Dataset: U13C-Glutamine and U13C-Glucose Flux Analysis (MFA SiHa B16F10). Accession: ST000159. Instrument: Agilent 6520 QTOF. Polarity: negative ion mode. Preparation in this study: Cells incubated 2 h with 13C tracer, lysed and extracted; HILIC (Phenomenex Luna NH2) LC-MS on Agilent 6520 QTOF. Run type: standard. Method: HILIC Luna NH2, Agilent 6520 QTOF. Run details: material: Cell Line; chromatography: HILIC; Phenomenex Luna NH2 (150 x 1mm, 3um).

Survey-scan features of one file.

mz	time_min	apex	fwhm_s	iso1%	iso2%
721.364	27.13	7.3e2	9	-	-
673.368	27.15	1.7e3	43	53	-
176.896	27.15	1.4e3	49	-	-
393.158	27.15	1.1e3	17	-	-
511.304	27.15	1.1e3	31	-	-
269.212	27.15	8.9e2	16	-	-
621.353	27.15	8.9e2	13	-	-
280.983	27.15	8.7e2	21	-	-
407.253	27.15	8.3e2	8	-	-
784.419	27.15	8.2e2	9	-	-
583.335	27.15	7.8e2	8	-	-
681.372	27.15	7.8e2	10	-	-
193.061	27.16	1.2e3	8	-	-
655.351	27.16	1.0e3	24	-	-
739.392	27.16	9.3e2	20	-	-
658.363	27.16	9.2e2	9	-	-
523.290	27.16	8.2e2	15	-	-
647.356	27.16	7.8e2	27	-	-
434.293	27.18	1.8e3	38	-	-
519.328	27.18	1.7e3	60	-	-
609.350	27.18	1.5e3	28	-	-
783.431	27.18	1.3e3	29	-	-
700.390	27.18	1.1e3	28	-	-
171.139	27.18	1.1e3	27	-	-
430.249	27.18	9.4e2	33	-	-
574.312	27.18	9.1e2	30	-	-
525.309	27.18	8.9e2	19	-	-
510.302	27.18	7.8e2	7	-	-
575.325	27.18	7.5e2	17	-	-
527.312	27.18	7.5e2	6	-	-
350.107	27.20	1.1e3	45	-	-
537.332	27.20	1.0e3	14	-	-
497.284	27.20	9.0e2	10	-	-
709.368	27.20	9.0e2	14	-	-
420.240	27.20	8.8e2	9	-	-
535.318	27.20	8.7e2	11	-	-
692.369	27.20	7.4e2	12	-	-
431.234	27.20	7.4e2	5	-	-
380.976	27.21	1.5e3	17	-	-
291.096	27.21	1.4e3	28	-	-
